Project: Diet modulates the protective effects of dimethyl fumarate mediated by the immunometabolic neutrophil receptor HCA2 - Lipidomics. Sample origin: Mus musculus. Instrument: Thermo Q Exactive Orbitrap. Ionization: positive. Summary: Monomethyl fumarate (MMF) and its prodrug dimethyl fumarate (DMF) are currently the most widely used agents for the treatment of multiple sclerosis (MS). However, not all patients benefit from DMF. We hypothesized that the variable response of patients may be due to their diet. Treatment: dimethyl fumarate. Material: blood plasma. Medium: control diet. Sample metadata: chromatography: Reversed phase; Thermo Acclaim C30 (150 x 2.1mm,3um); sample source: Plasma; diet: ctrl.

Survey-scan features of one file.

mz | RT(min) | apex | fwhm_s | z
1326.2613 | 17.36 | 2.1e5 | 7 | 1
705.5804 | 17.42 | 6.3e5 | 12 | 1
1012.7747 | 17.42 | 2.1e5 | 16 | 1
829.7179 | 17.47 | 6.0e6 | 18 | 1
917.7222 | 17.47 | 7.1e5 | 12 | 1
912.7676 | 17.47 | 5.5e5 | 10 | 1
919.6878 | 17.47 | 4.6e5 | 18 | 1
832.6801 | 17.47 | 1.9e5 | 18 | 1
851.6998 | 17.49 | 1.5e6 | 15 | 1
987.6747 | 17.49 | 2.0e5 | 15 | 1
848.6970 | 17.51 | 9.0e5 | 10 | 1
808.7050 | 17.51 | 2.0e5 | 13 | 1
1176.8608 | 17.56 | 5.8e5 | 13 | 1
939.7963 | 17.56 | 2.4e5 | 12 | 1
858.6925 | 17.56 | 2.3e5 | 19 | 1
962.7599 | 17.59 | 4.3e5 | 10 | 1
647.5601 | 17.59 | 4.3e5 | 10 | 1
984.7405 | 17.59 | 3.0e5 | 10 | 1
1006.7223 | 17.59 | 2.4e5 | 10 | 1
919.7376 | 17.61 | 1.4e6 | 16 | 1
893.7226 | 17.61 | 1.3e6 | 16 | 1
634.6511 | 17.61 | 6.1e5 | 10 | 1
879.7458 | 17.61 | 4.9e5 | 16 | -
914.7854 | 17.61 | 3.2e5 | 17 | 1
888.7687 | 17.61 | 3.1e5 | 17 | 1
656.6331 | 17.61 | 3.1e5 | 10 | 1
993.6982 | 17.61 | 2.4e5 | 12 | 1
994.3332 | 17.65 | 1.1e6 | 9 | 1
904.7181 | 17.65 | 3.9e5 | 19 | 1
988.7778 | 17.65 | 2.6e5 | 16 | 1
937.6893 | 17.68 | 2.6e5 | 13 | 1
932.7372 | 17.68 | 2.0e5 | 16 | 1
627.5359 | 17.68 | 1.9e5 | 21 | 1
628.3757 | 17.70 | 4.7e5 | 13 | 1
906.7222 | 17.70 | 4.5e5 | 11 | 1
853.7318 | 17.70 | 4.3e5 | 16 | 1
911.6754 | 17.70 | 4.0e5 | 11 | 1
880.7504 | 17.70 | 2.7e5 | 16 | -
836.6502 | 17.70 | 2.2e5 | 11 | -
965.8087 | 17.73 | 3.7e5 | 14 | 1
823.6423 | 17.73 | 3.4e5 | 10 | 1
960.7870 | 17.73 | 3.2e5 | 9 | 1
631.5649 | 17.76 | 9.5e5 | 10 | 1
660.6280 | 17.76 | 9.0e5 | 10 | 1
605.5492 | 17.76 | 6.9e5 | 10 | 1
638.6458 | 17.76 | 5.8e5 | 10 | 1
1129.3199 | 17.76 | 4.7e5 | 9 | 1
608.6352 | 17.76 | 4.1e5 | 9 | 1
1128.3193 | 17.76 | 3.7e5 | 9 | -
788.6549 | 17.76 | 2.9e5 | 13 | 1
698.6442 | 17.76 | 2.4e5 | 10 | 1
630.6175 | 17.76 | 2.3e5 | 9 | 1
804.6845 | 17.87 | 3.0e5 | 26 | 1
852.6806 | 17.90 | 2.3e5 | 23 | -
704.6531 | 17.90 | 2.0e5 | 13 | 1
830.6990 | 17.93 | 1.5e6 | 23 | 1
964.7413 | 17.93 | 1.2e6 | 11 | 1
683.5944 | 17.93 | 8.3e5 | 10 | 1
893.6632 | 17.93 | 5.5e5 | 10 | 1
888.7079 | 17.93 | 5.2e5 | 10 | 1
1333.2323 | 17.93 | 2.4e5 | 7 | 1
985.6680 | 17.93 | 2.1e5 | 15 | 1
678.6386 | 17.93 | 2.0e5 | 9 | 1
650.6440 | 17.96 | 6.9e6 | 10 | 1
1322.2632 | 17.96 | 3.3e6 | 7 | 1
614.6228 | 17.96 | 1.5e6 | 8 | 1
1014.7526 | 17.96 | 1.2e6 | 10 | 1
969.6945 | 17.96 | 1.1e6 | 14 | 1
1019.7092 | 17.96 | 1.1e6 | 12 | 1
688.5994 | 17.96 | 6.8e5 | 12 | 1
740.6133 | 17.96 | 2.8e5 | 8 | 1
709.6932 | 17.96 | 2.5e5 | 8 | 1
602.6227 | 17.96 | 2.1e5 | 8 | 1
1035.6827 | 17.96 | 1.9e5 | 10 | 1
880.7150 | 17.98 | 1.2e6 | 18 | 1
735.5689 | 17.98 | 1.0e6 | 21 | 1
958.7491 | 17.98 | 8.5e5 | 12 | 1
963.7047 | 17.98 | 8.2e5 | 11 | 1
1385.2062 | 17.98 | 2.6e5 | 8 | 1
843.6468 | 17.98 | 1.9e5 | 26 | 1
895.7349 | 18.02 | 9.0e5 | 35 | 1
921.7508 | 18.02 | 6.3e5 | 12 | -
916.7964 | 18.02 | 2.6e5 | 14 | 1
917.7206 | 18.04 | 9.7e5 | 20 | 1
817.6091 | 18.04 | 5.9e5 | 11 | 1
870.7291 | 18.04 | 3.7e5 | 15 | 1
812.6541 | 18.04 | 3.1e5 | 9 | 1
862.7120 | 18.04 | 3.1e5 | 9 | 1
1307.2152 | 18.04 | 2.7e5 | 12 | 1
887.6741 | 18.04 | 2.5e5 | 10 | -
657.5791 | 18.07 | 1.7e6 | 11 | 1
846.6943 | 18.07 | 1.2e6 | 23 | 1
891.7038 | 18.07 | 7.4e5 | 12 | 1
843.7317 | 18.07 | 6.9e5 | 19 | 1
721.5775 | 18.07 | 6.9e5 | 10 | 1
699.5956 | 18.07 | 6.2e5 | 10 | 1
912.7654 | 18.07 | 5.9e5 | 20 | 1
886.7500 | 18.07 | 4.2e5 | 13 | 1
652.6238 | 18.07 | 3.3e5 | 11 | 1
832.7061 | 18.07 | 3.0e5 | 27 | 1
617.5868 | 18.07 | 2.7e5 | 11 | 1
837.6556 | 18.11 | 7.1e5 | 9 | 1
1128.8563 | 18.11 | 2.5e5 | 16 | 1
711.5685 | 18.13 | 1.8e6 | 16 | 1
872.7094 | 18.22 | 1.4e6 | 23 | 1
1068.3488 | 18.22 | 7.4e5 | 11 | 1
945.6933 | 18.24 | 9.6e6 | 11 | 1
961.6671 | 18.24 | 1.6e6 | 11 | 1
919.6777 | 18.24 | 1.1e6 | 13 | 1
864.7071 | 18.24 | 7.8e5 | 15 | 1
856.7146 | 18.24 | 7.6e5 | 23 | 1
869.6620 | 18.24 | 7.5e5 | 15 | 1
1014.7883 | 18.24 | 7.4e5 | 13 | 1
914.7791 | 18.24 | 7.1e5 | 15 | 1
920.7377 | 18.24 | 4.8e5 | 13 | -
1036.7683 | 18.24 | 4.2e5 | 13 | 1
1058.7507 | 18.24 | 3.6e5 | 11 | 1
982.7583 | 18.24 | 3.3e5 | 8 | 1
981.7652 | 18.24 | 1.9e5 | 8 | -
1032.7719 | 18.24 | 1.9e5 | 13 | -
990.7531 | 18.28 | 6.4e6 | 13 | 1
995.7088 | 18.28 | 5.6e6 | 11 | 1
1040.7682 | 18.28 | 3.8e6 | 11 | 1
1045.7244 | 18.28 | 3.2e6 | 9 | 1
914.7223 | 18.28 | 1.3e6 | 11 | 1
1011.6825 | 18.28 | 1.1e6 | 11 | 1
1061.6981 | 18.28 | 7.3e5 | 9 | 1
888.7638 | 18.28 | 5.9e5 | 16 | 1
1202.3335 | 18.28 | 5.5e5 | 9 | 1
894.7264 | 18.28 | 4.0e5 | 13 | -
674.6410 | 18.31 | 1.3e6 | 10 | 1
939.7030 | 18.31 | 1.1e6 | 12 | -
622.6485 | 18.31 | 4.4e5 | 10 | 1
644.6305 | 18.31 | 1.9e5 | 7 | -
934.7482 | 18.34 | 1.3e6 | 12 | 1
652.6590 | 18.34 | 1.0e6 | 12 | 1
846.7298 | 18.34 | 7.3e5 | 9 | 1
1017.7658 | 18.34 | 2.4e5 | 10 | 1
634.6486 | 18.34 | 2.1e5 | 9 | 1
824.7469 | 18.34 | 1.9e5 | 9 | -
833.5826 | 18.37 | 3.4e6 | 10 | 1
1612.2296 | 18.37 | 2.5e6 | 9 | 1
840.6832 | 18.37 | 8.5e5 | 9 | 1
713.5488 | 18.37 | 8.3e5 | 10 | 1
777.6171 | 18.37 | 6.7e5 | 10 | 1
645.4868 | 18.37 | 4.7e5 | 9 | 1
671.5023 | 18.37 | 4.0e5 | 10 | 1
869.7196 | 18.37 | 3.4e5 | 36 | -
806.7376 | 18.37 | 2.8e5 | 9 | 1
1104.8556 | 18.37 | 2.4e5 | 16 | 1
577.4239 | 18.37 | 2.3e5 | 7 | 1
699.5337 | 18.37 | 2.3e5 | 8 | 1
739.5652 | 18.37 | 2.2e5 | 7 | 1
727.5649 | 18.37 | 2.2e5 | 7 | -
545.5070 | 18.37 | 2.1e5 | 7 | -
1740.3105 | 18.37 | 2.1e5 | 9 | 1
599.5535 | 18.37 | 2.0e5 | 7 | -
535.3771 | 18.37 | 2.0e5 | 10 | -
1470.2660 | 18.37 | 1.9e5 | 7 | -
854.6751 | 18.41 | 1.8e6 | 10 | 1
853.6801 | 18.41 | 7.5e5 | 10 | -
603.4398 | 18.41 | 4.0e5 | 9 | 1
855.7396 | 18.41 | 3.1e5 | 16 | 1
817.6732 | 18.41 | 2.9e5 | 7 | -
763.6017 | 18.41 | 2.6e5 | 10 | 1
1608.2775 | 18.41 | 2.2e5 | 7 | -
812.7332 | 18.41 | 2.1e5 | 7 | -
941.8029 | 18.43 | 6.6e5 | 18 | 1
580.9040 | 18.43 | 1.9e5 | 126 | -
1481.2625 | 18.45 | 2.3e5 | 6 | 1
686.6407 | 18.48 | 2.3e6 | 10 | 1
967.8155 | 18.48 | 1.0e6 | 16 | 1
1016.8094 | 18.48 | 3.3e5 | 8 | -
646.6482 | 18.51 | 1.2e6 | 10 | 1
990.7892 | 18.51 | 8.2e5 | 10 | 1
1767.3294 | 18.51 | 5.6e5 | 9 | 1
664.6585 | 18.51 | 5.6e5 | 10 | 1
1012.7662 | 18.51 | 4.9e5 | 14 | 1
1034.7514 | 18.51 | 3.6e5 | 12 | 1
913.6892 | 18.51 | 2.8e5 | 8 | -
737.5818 | 18.51 | 2.2e5 | 12 | 1
908.7349 | 18.54 | 3.1e5 | 12 | 1
1635.3612 | 18.54 | 2.8e5 | 7 | 1
740.5201 | 18.54 | 2.6e5 | 10 | -
898.7212 | 18.54 | 2.5e5 | 16 | -
881.7576 | 18.54 | 2.1e5 | 25 | 1
987.6808 | 18.56 | 6.5e6 | 11 | 1
1008.7738 | 18.56 | 2.0e6 | 11 | 1
1920.4264 | 18.56 | 1.2e6 | 8 | 1
1007.7747 | 18.56 | 8.8e5 | 10 | -
621.4860 | 18.56 | 8.1e5 | 11 | 1
687.5671 | 18.56 | 7.8e5 | 20 | 1
840.7060 | 18.56 | 7.3e5 | 25 | 1
995.7876 | 18.56 | 6.1e5 | 10 | -
647.5017 | 18.56 | 6.1e5 | 11 | 1
1870.4103 | 18.56 | 5.4e5 | 10 | 1
950.7305 | 18.56 | 4.3e5 | 10 | 1
1970.4381 | 18.56 | 3.5e5 | 8 | 1
1175.6655 | 18.56 | 3.5e5 | 8 | 1
430.9132 | 18.56 | 2.9e5 | 161 | -
822.7286 | 18.56 | 2.8e5 | 8 | 1
928.7361 | 18.56 | 2.6e5 | 10 | 1
611.5378 | 18.56 | 2.3e5 | 10 | -
512.9168 | 18.56 | 2.2e5 | 125 | -
911.6535 | 18.56 | 2.2e5 | 15 | 1
1038.7807 | 18.56 | 2.1e5 | 18 | 1
933.6927 | 18.56 | 2.1e5 | 11 | -
669.4865 | 18.56 | 2.1e5 | 8 | -
709.5519 | 18.56 | 2.0e5 | 14 | 1
947.7645 | 18.56 | 1.9e5 | 11 | 1
890.7216 | 18.60 | 3.3e6 | 12 | 1
895.6774 | 18.60 | 1.9e6 | 15 | 1
1037.6971 | 18.60 | 1.5e6 | 12 | 1
910.7471 | 18.60 | 1.2e6 | 12 | 1
915.7014 | 18.60 | 1.2e6 | 10 | -
1058.7883 | 18.60 | 4.3e5 | 14 | 1
958.7614 | 18.60 | 3.2e5 | 13 | 1
1130.8705 | 18.60 | 3.1e5 | 31 | 1
599.5020 | 18.60 | 3.1e5 | 14 | -
988.8192 | 18.60 | 2.7e5 | 13 | -
1057.7929 | 18.60 | 2.4e5 | 10 | -
937.6662 | 18.64 | 1.2e6 | 19 | 1
1042.7832 | 18.64 | 1.1e6 | 10 | 1
1047.7377 | 18.64 | 7.4e5 | 12 | 1
888.7627 | 18.64 | 5.5e5 | 24 | 1
894.7217 | 18.64 | 4.6e5 | 10 | -
993.8312 | 18.64 | 2.5e5 | 12 | 1
1144.3662 | 18.67 | 6.4e5 | 10 | -
1142.3659 | 18.67 | 5.9e5 | 9 | -
995.7085 | 18.70 | 1.3e6 | 9 | 1
990.7521 | 18.70 | 1.3e6 | 10 | 1
1277.3517 | 18.70 | 7.6e5 | 9 | 1
1276.3509 | 18.70 | 5.8e5 | 9 | -
845.6608 | 18.70 | 5.7e5 | 22 | 1
1011.6844 | 18.70 | 2.0e5 | 9 | -
659.5934 | 18.73 | 8.5e5 | 16 | 1
965.7214 | 18.73 | 5.0e5 | 11 | -
685.6094 | 18.73 | 4.2e5 | 8 | 1
897.7471 | 18.73 | 3.9e5 | 24 | 1
961.7649 | 18.79 | 5.1e5 | 18 | -
889.6875 | 18.79 | 5.1e5 | 10 | -
863.6707 | 18.79 | 4.5e5 | 10 | 1
871.7355 | 18.79 | 2.9e5 | 20 | -
851.6710 | 18.79 | 2.5e5 | 10 | 1
884.7310 | 18.81 | 8.0e5 | 10 | 1
601.5164 | 18.81 | 4.0e5 | 16 | 1
595.4702 | 18.81 | 3.0e5 | 12 | 1
1897.4257 | 18.81 | 2.9e5 | 13 | -
878.7214 | 18.81 | 2.1e5 | 21 | -
920.8408 | 18.81 | 1.9e5 | 25 | -
963.6808 | 18.85 | 6.9e6 | 16 | 1
1922.4382 | 18.85 | 6.0e6 | 9 | 1
647.5007 | 18.85 | 5.1e6 | 9 | 1
1034.7889 | 18.85 | 4.4e6 | 11 | 1
1020.7931 | 18.85 | 3.4e6 | 13 | 1
1872.4234 | 18.85 | 3.3e6 | 11 | 1
1972.4539 | 18.85 | 2.9e6 | 9 | 1
984.7739 | 18.85 | 2.9e6 | 13 | 1
1033.7912 | 18.85 | 2.0e6 | 11 | -
621.4849 | 18.85 | 1.7e6 | 9 | 1
983.7778 | 18.85 | 1.6e6 | 11 | -
597.4853 | 18.85 | 1.6e6 | 11 | 1
623.5010 | 18.85 | 1.3e6 | 13 | 1
1065.7114 | 18.85 | 1.3e6 | 11 | 1
926.7284 | 18.85 | 1.3e6 | 11 | 1
1068.7957 | 18.85 | 9.5e5 | 9 | 1
1201.6816 | 18.85 | 8.9e5 | 9 | 1
636.6626 | 18.85 | 8.9e5 | 11 | 1
1917.4823 | 18.85 | 8.9e5 | 8 | 1
1968.5007 | 18.85 | 8.3e5 | 8 | 1
633.5766 | 18.85 | 7.8e5 | 11 | 1
980.7666 | 18.85 | 7.6e5 | 11 | 1
954.7515 | 18.85 | 7.3e5 | 11 | 1
645.4845 | 18.85 | 7.1e5 | 11 | 1
695.5002 | 18.85 | 6.4e5 | 9 | 1
1151.6691 | 18.85 | 6.4e5 | 11 | 1
1867.4638 | 18.85 | 5.8e5 | 8 | 1
1822.4074 | 18.85 | 5.6e5 | 16 | -
1219.6573 | 18.85 | 3.9e5 | 11 | 1
923.7639 | 18.85 | 3.8e5 | 23 | -
1073.7522 | 18.85 | 3.6e5 | 9 | 1
1083.6941 | 18.85 | 3.2e5 | 11 | -
593.5836 | 18.85 | 3.0e5 | 8 | -
619.6005 | 18.85 | 3.0e5 | 12 | -
838.8356 | 18.85 | 2.9e5 | 13 | -
959.7059 | 18.85 | 2.9e5 | 18 | 1
1032.6836 | 18.85 | 2.8e5 | 10 | -
1005.6638 | 18.85 | 2.5e5 | 8 | -
603.5323 | 18.85 | 2.5e5 | 18 | -
985.7229 | 18.85 | 2.4e5 | 11 | -
576.5051 | 18.85 | 2.3e5 | 16 | -
918.8066 | 18.85 | 2.3e5 | 14 | -
862.7480 | 18.85 | 2.2e5 | 13 | -
628.3726 | 18.85 | 2.1e5 | 11 | -
1846.4095 | 18.85 | 2.1e5 | 16 | 1
577.5168 | 18.85 | 2.1e5 | 16 | -
1182.8988 | 18.85 | 2.0e5 | 14 | 1
802.6908 | 18.85 | 2.0e5 | 14 | -
1056.8157 | 18.85 | 1.9e5 | 16 | -
1042.7807 | 18.90 | 2.1e6 | 10 | 1
1269.6709 | 18.90 | 4.8e5 | 11 | -
764.6743 | 18.90 | 3.3e5 | 14 | -
1355.6366 | 18.90 | 2.9e5 | 11 | -
1337.6563 | 18.90 | 2.8e5 | 11 | 1
1948.4527 | 18.90 | 2.8e5 | 14 | -
1287.6429 | 18.90 | 2.7e5 | 14 | -
947.6274 | 18.90 | 2.7e5 | 13 | -
654.6375 | 18.90 | 1.9e5 | 16 | -
866.7209 | 18.94 | 4.3e6 | 14 | 1
1023.7386 | 18.94 | 1.9e6 | 25 | 1
1156.8852 | 18.94 | 6.4e5 | 21 | 1
685.5511 | 18.94 | 4.7e5 | 10 | 1
1797.3946 | 18.94 | 2.7e5 | 16 | -
716.8782 | 18.94 | 2.6e5 | 77 | -
634.8751 | 18.94 | 2.4e5 | 92 | -
871.6764 | 18.97 | 2.2e6 | 29 | 1
816.7052 | 18.97 | 1.5e6 | 30 | 1
1823.4098 | 18.97 | 5.7e5 | 19 | -
934.7577 | 18.97 | 4.4e5 | 35 | 1
711.6242 | 18.97 | 2.6e5 | 14 | -
660.6635 | 18.97 | 2.5e5 | 9 | -
498.9008 | 18.97 | 2.4e5 | 134 | -
661.6669 | 18.97 | 2.4e5 | 9 | -
887.6519 | 18.97 | 2.4e5 | 16 | 1
913.6663 | 19.00 | 1.0e6 | 14 | 1
821.6611 | 19.00 | 8.6e5 | 13 | 1
711.5673 | 19.00 | 4.8e5 | 9 | -
859.7299 | 19.00 | 4.1e5 | 35 | -
700.6564 | 19.00 | 3.7e5 | 7 | 1
875.7108 | 19.00 | 3.5e5 | 25 | 1
1039.7115 | 19.00 | 3.4e5 | 9 | 1
896.7404 | 19.00 | 3.0e5 | 20 | -
444.9289 | 19.00 | 2.6e5 | 139 | -
964.7888 | 19.00 | 1.9e5 | 18 | -
941.7205 | 19.02 | 8.4e5 | 11 | -
935.7085 | 19.02 | 6.0e5 | 14 | 1
795.6449 | 19.05 | 3.2e5 | 25 | -
689.5821 | 19.05 | 1.9e5 | 19 | -
936.7639 | 19.08 | 1.3e6 | 18 | 1
1350.3700 | 19.08 | 8.6e5 | 6 | 1
1217.3851 | 19.08 | 7.0e5 | 11 | 1
962.7807 | 19.08 | 6.8e5 | 11 | -
1898.4351 | 19.08 | 5.9e5 | 12 | 1
865.6870 | 19.08 | 5.8e5 | 12 | -
790.6896 | 19.08 | 5.5e5 | 17 | 1
1106.8697 | 19.08 | 3.2e5 | 14 | -
909.6920 | 19.08 | 3.1e5 | 22 | -
852.8531 | 19.08 | 2.1e5 | 89 | -
1874.4409 | 19.11 | 8.1e6 | 13 | 1
1010.7897 | 19.11 | 7.5e6 | 10 | 1
1009.7932 | 19.11 | 4.9e6 | 9 | -
968.6659 | 19.11 | 4.6e6 | 10 | 1
968.8728 | 19.11 | 3.3e6 | 11 | 1
1044.7960 | 19.11 | 3.2e6 | 13 | 1
1919.5023 | 19.11 | 2.6e6 | 8 | 1
1041.7111 | 19.11 | 2.6e6 | 13 | 1
901.7261 | 19.11 | 2.5e6 | 13 | -
1869.4836 | 19.11 | 2.0e6 | 14 | 1
621.4862 | 19.11 | 1.8e6 | 16 | 1
930.7530 | 19.11 | 1.8e6 | 14 | 1
671.5019 | 19.11 | 1.6e6 | 10 | 1
1132.8841 | 19.11 | 1.4e6 | 16 | 1
968.9023 | 19.11 | 1.1e6 | 11 | -
953.7509 | 19.11 | 1.1e6 | 11 | 1
904.7375 | 19.11 | 1.1e6 | 12 | 1
858.7270 | 19.11 | 9.0e5 | 36 | -
919.8510 | 19.11 | 7.2e5 | 16 | -
1042.8166 | 19.11 | 6.7e5 | 12 | 1
980.7667 | 19.11 | 6.1e5 | 13 | 1
1031.6821 | 19.11 | 5.8e5 | 8 | 1
1259.6919 | 19.11 | 4.7e5 | 8 | -
854.7220 | 19.11 | 4.6e5 | 15 | 1
860.7337 | 19.11 | 4.5e5 | 13 | -
962.7300 | 19.11 | 3.5e5 | 28 | -
1772.3950 | 19.11 | 3.1e5 | 6 | -
623.5018 | 19.15 | 6.2e6 | 10 | -
1018.7813 | 19.15 | 5.3e6 | 11 | 1
730.6110 | 19.15 | 2.2e6 | 14 | 1
735.5667 | 19.15 | 1.7e6 | 16 | 1
1177.6833 | 19.15 | 1.4e6 | 11 | 1
918.6571 | 19.15 | 1.1e6 | 14 | 1
916.7934 | 19.15 | 8.5e5 | 21 | 1
1313.6622 | 19.15 | 5.6e5 | 11 | 1
1058.7019 | 19.15 | 5.3e5 | 11 | 1
1158.8967 | 19.15 | 4.8e5 | 30 | 1
1195.6602 | 19.15 | 4.3e5 | 13 | -
1121.8950 | 19.15 | 4.1e5 | 16 | 1
1039.8104 | 19.15 | 4.1e5 | 14 | 1
832.7127 | 19.15 | 3.6e5 | 15 | -
1109.6940 | 19.15 | 3.6e5 | 9 | -
1108.8783 | 19.15 | 2.3e5 | 10 | -
570.5458 | 19.15 | 2.2e5 | 18 | -
859.6784 | 19.15 | 1.9e5 | 18 | -
1951.4763 | 19.19 | 1.3e6 | 11 | -
1245.6712 | 19.19 | 9.1e5 | 11 | 1
1049.7526 | 19.19 | 8.7e5 | 13 | 1
1950.4726 | 19.19 | 6.7e5 | 11 | -
1819.4673 | 19.19 | 3.7e5 | 14 | 1
915.6681 | 19.19 | 2.7e5 | 20 | -
784.8659 | 19.19 | 1.9e5 | 90 | -
